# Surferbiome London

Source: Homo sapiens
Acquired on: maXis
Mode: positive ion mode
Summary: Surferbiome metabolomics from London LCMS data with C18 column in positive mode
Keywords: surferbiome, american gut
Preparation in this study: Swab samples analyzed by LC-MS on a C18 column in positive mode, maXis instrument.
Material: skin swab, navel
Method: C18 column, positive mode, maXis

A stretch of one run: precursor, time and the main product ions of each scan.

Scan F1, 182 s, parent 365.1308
133.0690	12
135.0811	14
137.0589	68
147.0803	15
151.0743	16
157.0630	17
163.0712	26
164.0792	12
167.0678	36
188.0851	14
209.1159	12
263.1031	20
280.1833	11
285.1361	15
291.1558	13
295.1360	15
310.2091	11
327.1594	26
328.1612	20
349.1591	12
349.1940	11
365.1294	100

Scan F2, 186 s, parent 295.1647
83.0842	4
95.0504	4
102.0991	5
109.0654	5
121.0378	5
123.0713	4
124.0815	5
125.0955	5
139.0504	21
139.1100	5
140.0507	10
142.0866	5
172.8959	4
177.0609	9
185.0959	4
186.1060	4
194.9405	5
223.1031	5
251.0726	4
271.1935	4
277.1512	5
295.1647	100

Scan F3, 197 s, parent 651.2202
307.1523	9
335.1868	12
336.1818	5
337.1055	100
338.1071	17
339.1147	7

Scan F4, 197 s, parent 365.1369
97.0981	8
111.0527	8
125.0931	12
158.9941	8
176.1019	8
179.1087	7
181.1255	7
195.1028	7
203.1061	7
237.1069	8
250.1440	7
258.0847	12
260.1486	7
267.0921	7
276.0465	8
287.1593	7
331.1875	7
332.0193	7
349.2013	9
358.2151	7
363.1738	16
365.1376	100

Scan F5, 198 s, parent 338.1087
137.0951	21
149.0840	15
159.1169	16
162.1073	15
163.1126	19
167.1084	18
202.2458	15
208.0625	17
216.1099	14
227.1263	15
299.0543	15
301.1427	21
301.1664	21
303.1536	16
319.1573	18
319.1870	29
321.2122	14
322.1261	16
326.6838	15
336.1838	23
336.2180	49
338.1070	100

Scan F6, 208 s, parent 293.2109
95.0852	75
99.0450	70
109.9389	57
139.1124	57
151.1113	100
155.1015	64
163.0881	57
167.1032	76
172.1254	63
175.1437	57
177.1268	83
185.1146	57
193.1226	89
193.1555	85
199.0947	57
227.0962	62
229.1288	64
233.1127	97
244.1129	66
259.1670	66
277.1403	57
293.2139	92

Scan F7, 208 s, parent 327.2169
97.0635	40
99.0423	62
107.0886	52
123.0789	46
123.1154	40
125.0929	45
127.0738	41
143.1065	100
154.0897	42
167.1072	42
209.1527	43
233.1511	46
249.1479	56
273.1887	43
275.1627	49
291.1971	67
293.1773	63
309.1661	47
310.2090	52
311.1838	55
325.1597	51
327.2206	77

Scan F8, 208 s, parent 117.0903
75.0446	12
83.0461	15
87.0181	6
89.0578	20
117.0900	100

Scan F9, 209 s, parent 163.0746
105.0313	62
106.0370	17
121.0663	4
127.0909	17
131.0406	15
143.9980	14
145.1069	19
147.1181	17
163.0729	100

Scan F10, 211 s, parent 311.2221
107.0829	60
109.0612	53
125.0576	62
127.0747	76
127.1073	63
135.0862	68
149.0575	63
153.0903	77
155.1058	58
158.1081	48
167.1059	75
167.1433	44
175.1492	48
183.1040	64
189.1677	43
202.0932	43
207.1431	52
211.1707	47
234.1024	44
275.2073	59
293.2112	100
309.1640	59

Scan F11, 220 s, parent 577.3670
89.0586	73
133.0845	93
143.1024	42
165.0895	33
177.1114	50
188.1097	56
209.0699	35
213.1191	47
221.1402	40
233.0817	39
259.1509	34
265.1687	31
293.1333	36
337.1045	65
339.7076	31
340.1320	38
365.1364	100
366.1349	51
497.7500	33
568.8588	62
569.3550	71
577.3688	39

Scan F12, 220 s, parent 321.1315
121.1013	20
141.0906	23
143.0667	20
146.0831	19
155.0708	24
157.0798	21
164.0007	21
165.0640	19
173.0603	21
189.1007	24
190.0778	28
195.1080	20
227.1260	23
229.1257	34
263.1968	21
269.2097	21
285.2068	24
299.0816	29
302.1404	22
303.1509	23
310.9962	21
321.1270	100

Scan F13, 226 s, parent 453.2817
87.0425	13
109.0645	7
120.0797	7
138.9081	7
161.1343	7
166.0924	7
199.1313	6
231.1161	7
255.0758	10
267.1558	9
336.1868	7
377.2154	9
381.2257	7
393.2263	8
405.1246	6
417.2855	7
433.2661	7
435.2771	11
436.2337	7
436.2712	7
451.2690	100
453.2803	78

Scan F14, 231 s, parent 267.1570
95.0832	32
97.0981	38
107.0856	38
110.9710	34
119.0884	41
121.1013	36
133.1034	35
162.0996	39
163.0551	34
165.1279	32
166.1205	41
168.1042	43
190.1354	32
191.1097	34
206.0972	32
208.1312	33
231.1324	36
238.8033	33
251.1289	32
251.1956	33
254.1621	34
267.1564	100

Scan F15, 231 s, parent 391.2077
105.0302	11
111.0443	11
123.0737	21
134.0960	11
137.0978	11
161.0989	14
171.1028	10
189.0980	11
193.1164	12
195.0845	11
203.1060	11
207.1315	14
211.0955	10
217.1621	11
251.1291	14
255.1074	14
282.0900	10
364.6962	11
375.2171	21
375.2834	11
389.2493	13
391.2109	100

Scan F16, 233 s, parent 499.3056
133.0851	78
166.0892	85
167.1048	48
181.0880	56
183.1089	79
221.1298	77
225.1682	49
239.1290	63
285.0625	69
342.1832	52
345.8702	48
346.1956	50
365.2271	67
445.2368	52
445.2882	63
451.2871	82
464.2773	67
469.2904	55
481.2812	58
496.3314	63
497.2822	100
499.3089	85

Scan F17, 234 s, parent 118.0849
115.0537	18
118.0857	100

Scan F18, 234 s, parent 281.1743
96.0530	49
105.0343	61
107.0465	50
107.0836	55
109.0674	54
126.0889	50
127.1116	53
139.0744	98
143.1120	51
165.0871	55
167.1521	56
195.1004	98
213.0844	63
220.1260	56
234.1266	56
244.2094	51
245.1929	50
246.1360	49
262.1821	50
262.2284	56
265.1808	55
281.1762	100

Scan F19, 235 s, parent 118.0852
74.9099	20
118.0852	100

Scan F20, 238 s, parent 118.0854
113.9646	20
118.0855	100

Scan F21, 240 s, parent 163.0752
75.0270	5
91.0505	5
105.0318	56
106.0354	7
121.0641	8
122.1206	6
125.9844	6
131.0497	6
132.0506	5
140.0302	7
151.9454	5
160.1894	3
163.0763	100

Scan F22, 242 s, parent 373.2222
91.0582	46
93.0685	100
105.0303	48
109.1048	58
123.0825	48
149.0610	76
155.0998	56
163.1110	92
167.1084	46
169.1222	69
185.1191	49
197.0832	46
209.1172	50
226.0431	48
227.1053	46
246.1391	48
263.0744	51
287.2617	49
328.6809	47
341.1966	68
371.2158	60
373.2273	85

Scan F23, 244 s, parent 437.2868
85.0250	8
101.0592	9
124.0835	9
133.0875	9
143.0667	8
178.1256	9
181.1201	7
205.1309	10
217.1418	11
233.1117	13
250.1030	7
315.1253	8
318.6533	9
385.2063	8
385.2431	9
403.2628	8
417.2460	20
419.2786	8
427.1656	8
435.2380	40
435.2681	69
437.2852	100

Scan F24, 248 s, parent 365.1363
109.0758	12
113.0244	14
125.0977	12
127.0754	15
144.1055	12
159.1221	11
167.0623	12
190.1467	11
206.0918	12
209.0990	14
209.1210	15
221.1272	14
229.1291	11
250.1066	12
262.2886	12
307.1108	12
347.2217	15
349.2005	14
350.1983	11
363.1712	24
363.2196	19
365.1398	100

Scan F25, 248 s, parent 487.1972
102.0630	16
107.0487	31
109.0696	15
161.0998	19
163.0757	16
171.0971	17
177.0513	30
183.1395	17
191.0722	22
196.0801	13
211.1333	16
231.1344	15
251.1249	15
261.1092	15
265.1424	19
321.1687	16
325.1459	100
326.1459	36
452.3584	15
469.2523	14
469.2837	17
484.3318	20

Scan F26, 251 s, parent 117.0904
116.0708	100
116.1051	43
117.0796	48
117.0989	28

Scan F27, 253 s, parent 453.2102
93.0301	9
107.0860	14
127.1086	9
163.1113	8
170.1129	9
183.0972	11
210.0802	12
251.1300	13
269.2000	8
272.1499	12
282.1602	10
292.1847	10
293.1335	15
309.1757	18
335.1884	15
375.2143	13
415.2304	9
433.2545	8
437.6815	10
451.2700	100
451.3445	9
453.2118	86

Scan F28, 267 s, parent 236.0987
105.0688	35
107.0937	34
113.0770	30
115.0770	30
117.0902	36
125.0954	43
139.0719	32
153.0218	32
173.1335	29
188.0660	30
189.0951	30
189.1224	32
197.0774	38
203.1030	54
209.0411	30
215.1376	33
221.1145	33
226.1325	41
227.0556	38
227.1080	40
232.1050	36
236.1001	100

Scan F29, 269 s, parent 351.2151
83.0478	7
83.0823	6
87.0310	8
93.0665	7
98.9758	7
99.0470	7
108.0628	7
123.0803	7
143.1167	7
147.0771	7
151.0926	6
153.0820	6
168.1352	7
175.1508	7
234.1189	9
296.2227	10
299.1986	7
331.0600	7
332.1677	7
333.3079	7
349.1963	19
351.2135	100

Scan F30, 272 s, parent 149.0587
78.0581	3
88.9534	4
90.1083	4
105.0324	20
106.0328	3
121.8878	3
131.8655	3
135.0298	3
149.0591	100

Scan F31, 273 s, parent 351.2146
83.0497	8
86.0915	7
97.1020	7
115.1069	8
123.1148	8
125.0575	13
151.1159	8
153.0550	8
155.1045	13
173.0970	7
174.1185	12
184.0802	8
185.1038	8
191.1042	8
214.1535	8
221.0530	9
243.8708	7
287.1943	7
317.2002	13
334.2412	11
349.1945	12
351.2139	100

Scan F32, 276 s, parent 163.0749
91.0354	22
98.0032	16
105.0342	80
106.0329	23
118.9995	19
132.0552	16
145.0519	17
163.0766	100

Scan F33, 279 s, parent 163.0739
105.0307	63
106.0409	22
107.0834	20
135.1129	21
145.1210	13
148.0838	23
163.0751	100

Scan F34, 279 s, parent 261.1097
102.0928	15
103.0552	20
107.0854	18
109.1025	16
111.1112	14
123.0514	14
143.0761	16
163.0727	17
175.0822	18
176.1412	16
179.1456	18
182.1620	18
189.0567	18
198.1112	16
206.1626	17
207.1398	17
218.1863	14
219.0975	15
245.1137	19
245.1822	16
250.0964	23
261.1106	100

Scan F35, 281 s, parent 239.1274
95.0850	23
95.9300	12
103.0450	20
105.0320	69
106.0347	14
109.0989	32
117.0965	14
117.1158	16
123.0778	21
133.0664	21
138.1426	19
141.0927	17
163.0743	100
164.0851	22
165.0770	20
167.1105	13
191.0873	24
195.1202	13
223.1321	14
237.0734	20
237.1836	13
239.1250	61

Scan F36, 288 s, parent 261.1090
81.0689	11
103.0776	12
117.0646	9
119.0798	12
120.9636	12
125.0944	10
127.0753	9
143.0835	9
157.0849	11
159.0969	9
185.1959	9
187.1324	9
189.1692	12
191.1071	11
202.0593	13
220.1025	11
225.1773	9
226.1209	9
228.1721	12
243.1885	9
244.1691	11
261.1116	100

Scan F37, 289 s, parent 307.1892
91.0505	27
117.0107	30
128.1125	27
135.1385	32
146.0922	68
150.9974	30
153.0894	36
155.1043	26
159.0466	29
163.0735	30
165.0895	43
214.1272	26
229.1618	37
236.1505	29
239.0921	29
245.1952	27
247.1513	65
261.1866	30
269.2032	29
273.1883	51
289.1787	45
291.1917	100

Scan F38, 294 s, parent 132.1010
86.0942	100
87.0987	13
95.0852	13
132.0996	75

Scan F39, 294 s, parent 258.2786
89.0609	8
99.0430	4
101.0552	5
112.0205	5
125.0909	5
159.0868	4
161.0838	5
164.0784	5
173.1546	4
174.0372	5
175.1456	4
176.1151	4
177.1613	6
184.0721	4
214.2510	4
223.1653	4
225.1474	4
228.0829	5
229.1710	4
231.1795	5
240.1630	4
258.2787	100

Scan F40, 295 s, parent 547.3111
93.0646	16
137.0936	15
227.1254	15
233.0713	18
245.1361	13
287.1573	11
335.1895	11
337.1049	100
338.1101	32
355.2003	11
373.2212	11
387.1982	16
387.2419	13
397.2227	13
411.2691	12
415.2285	14
511.3231	15
529.3022	13
531.2911	17
544.3512	13
545.2998	12
547.3057	22

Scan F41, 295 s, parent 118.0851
101.0632	35
118.0851	100

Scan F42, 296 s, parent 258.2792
85.0618	12
90.0897	14
90.1123	12
97.0630	14
106.0351	13
107.0776	14
111.1158	14
151.1504	16
158.1033	13
181.0830	12
188.1129	12
194.1476	13
195.1824	13
213.1021	14
224.1318	13
225.1776	14
226.1840	13
227.9903	13
239.1326	14
240.1696	14
241.1767	16
258.2776	100

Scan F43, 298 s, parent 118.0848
116.9657	22
117.0668	25
117.0883	27
118.0856	100

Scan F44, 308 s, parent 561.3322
99.0411	28
111.0800	24
125.0950	20
141.0860	31
153.0909	26
189.1132	20
221.1528	25
227.1262	44
245.1393	19
355.2121	21
359.2410	24
369.2221	19
373.2242	40
387.2322	37
401.2148	23
503.2900	20
525.2997	22
543.3223	37
544.3294	40
558.3710	21
559.3242	57
561.3352	100

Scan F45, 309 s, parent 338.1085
93.0685	10
111.0444	12
121.0664	13
165.0973	11
165.1280	11
171.0985	12
173.1311	11
177.1587	11
224.1642	18
227.1353	11
247.0975	11
249.1861	12
266.0717	12
280.2336	10
299.9041	11
305.1698	12
319.1576	13
319.2454	15
319.2855	16
336.1875	12
336.2243	11
338.1068	100

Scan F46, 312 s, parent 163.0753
91.0505	15
105.0312	57
139.9807	20
143.9956	16
163.0763	100

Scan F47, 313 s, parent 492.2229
89.0578	13
105.0320	38
105.0995	13
149.0234	31
149.0583	32
155.1475	12
163.0750	100
164.0756	14
191.0548	13
193.0868	19
193.1227	13
205.1220	13
231.1432	13
237.0742	34
295.1174	22
341.1082	14
369.1305	22
377.2550	14
453.3080	13
459.3238	16
489.2721	19
490.3596	21

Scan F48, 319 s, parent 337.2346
135.0785	12
139.0698	12
176.0677	13
203.1090	17
205.0855	12
207.0802	12
223.0912	15
239.1200	17
253.7854	13
261.1885	13
261.2206	13
282.2471	11
293.2425	11
307.1907	15
309.9772	14
320.1919	11
320.8503	13
322.1762	15
335.1793	20
335.2194	96
335.2872	13
337.2354	100

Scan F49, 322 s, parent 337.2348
95.0464	8
105.0709	9
131.0792	9
135.0784	8
139.1306	8
149.1332	8
163.1109	10
165.8617	9
171.1228	9
175.1481	9
187.1458	10
222.0766	8
225.0846	10
227.0542	10
235.1312	10
260.2189	13
261.9694	9
275.0497	9
292.2660	8
301.1913	10
335.2183	42
337.2343	100

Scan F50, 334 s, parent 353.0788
95.0831	29
99.0825	29
147.1179	35
153.0857	33
164.1534	37
175.1533	28
189.1262	32
194.0861	29
195.1704	30
207.1084	32
228.1907	32
233.2299	38
261.0981	29
261.2234	30
297.2005	32
313.2154	27
315.2062	29
334.3010	36
336.1681	30
337.2368	30
351.2102	62
353.0758	100

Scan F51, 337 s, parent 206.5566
95.0852	26
105.0328	100
106.0350	25
106.1107	12
133.1035	28
151.1135	26
165.1177	32
178.9989	35
189.1199	11
190.1300	27
195.0485	31
197.0132	28

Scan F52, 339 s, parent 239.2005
81.0701	78
93.0739	41
95.0833	75
97.0608	41
99.0469	37
105.0295	61
108.0917	36
109.0998	65
111.1155	37
137.1301	62
149.1308	49
163.0726	51
164.0783	81
177.1585	36
179.1812	39
195.0467	48
203.1796	94
204.1829	39
205.1849	37
221.1905	100
222.1981	39
239.1972	54

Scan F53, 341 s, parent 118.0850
113.9603	21
118.0866	100

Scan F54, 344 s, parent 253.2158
83.0835	37
95.0851	99
103.1017	41
110.1036	34
121.1037	78
123.0824	34
123.1159	56
125.0886	40
133.0971	77
137.1354	63
139.1142	34
147.1147	62
151.1109	35
161.1342	71
169.1238	66
179.1458	45
181.1575	36
191.1790	71
217.1935	91
219.1706	45
235.2059	100
237.2177	54

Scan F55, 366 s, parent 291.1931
95.0842	8
107.0693	16
113.1278	8
133.1035	9
151.0940	8
151.1295	8
152.1122	7
157.1347	9
165.0539	7
177.1137	8
187.1514	10
200.1508	6
203.0891	8
205.1993	7
223.1326	6
236.2239	6
246.1173	7
247.2006	7
259.2613	7
270.1467	8
277.1077	7
291.1934	100

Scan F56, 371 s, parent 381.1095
97.9363	12
133.1104	9
161.1242	10
175.0168	9
176.0228	9
195.1180	9
205.1196	9
215.1758	9
223.1742	13
223.2158	9
230.2164	10
249.1704	9
267.1558	10
271.2423	9
281.2394	9
307.1453	9
324.8254	10
345.2696	10
363.2212	12
364.3158	12
379.2643	10
381.1102	100

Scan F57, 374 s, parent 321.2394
90.1026	8
97.0647	6
97.1039	7
125.0907	6
139.1469	6
151.1156	7
165.0919	7
181.1654	6
195.0871	7
227.0571	6
245.2259	9
248.9881	6
263.2393	10
281.1790	6
281.2504	7
281.2856	7
282.2490	9
303.2289	11
304.2255	6
305.2144	6
319.2210	7
321.2415	100

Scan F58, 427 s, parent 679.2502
184.0692	5
337.1052	54
338.1078	5
365.1362	100
365.1906	4
366.1400	31
367.1402	6
677.4810	42

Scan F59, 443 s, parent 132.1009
74.9375	8
76.0290	5
82.9989	10
86.0936	65
86.1136	8
87.8824	9
114.9556	5
132.1000	100

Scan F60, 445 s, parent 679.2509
284.2638	4
337.1046	36
338.1103	4
365.1359	100
366.1409	14
677.4801	27

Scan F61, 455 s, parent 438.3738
89.0566	21
124.1078	20
133.0844	21
134.0960	20
167.1134	21
175.1534	26
177.1126	28
183.1428	21
191.1770	23
207.1332	27
227.2579	26
294.2950	21
313.2473	27
375.3221	28
376.3238	31
385.3075	38
386.3111	20
403.3260	42
421.3506	100
422.3538	24
423.3552	30
438.3782	27

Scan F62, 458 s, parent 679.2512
99.0410	8
117.1139	4
167.1057	8
225.1391	5
233.1481	5
281.2509	9
319.2284	5
329.2034	4
337.1044	72
338.1055	13
355.0765	5
364.2370	5
365.1357	100
366.1417	25
367.1322	5
368.3381	6
589.4474	5
613.4199	5
661.4517	5
675.4576	5
676.4681	5
677.4709	15

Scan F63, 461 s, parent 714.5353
111.0799	14
177.1122	18
202.8822	13
206.1628	15
278.8342	13
283.2634	100
284.2657	15
293.2039	13
304.1738	17
309.2194	13
313.2298	13
337.1020	17
369.3002	13
395.1954	14
398.2956	29
572.3299	16
657.0421	13
697.5219	16
711.4843	17
712.4811	13
712.5430	18
714.5382	29
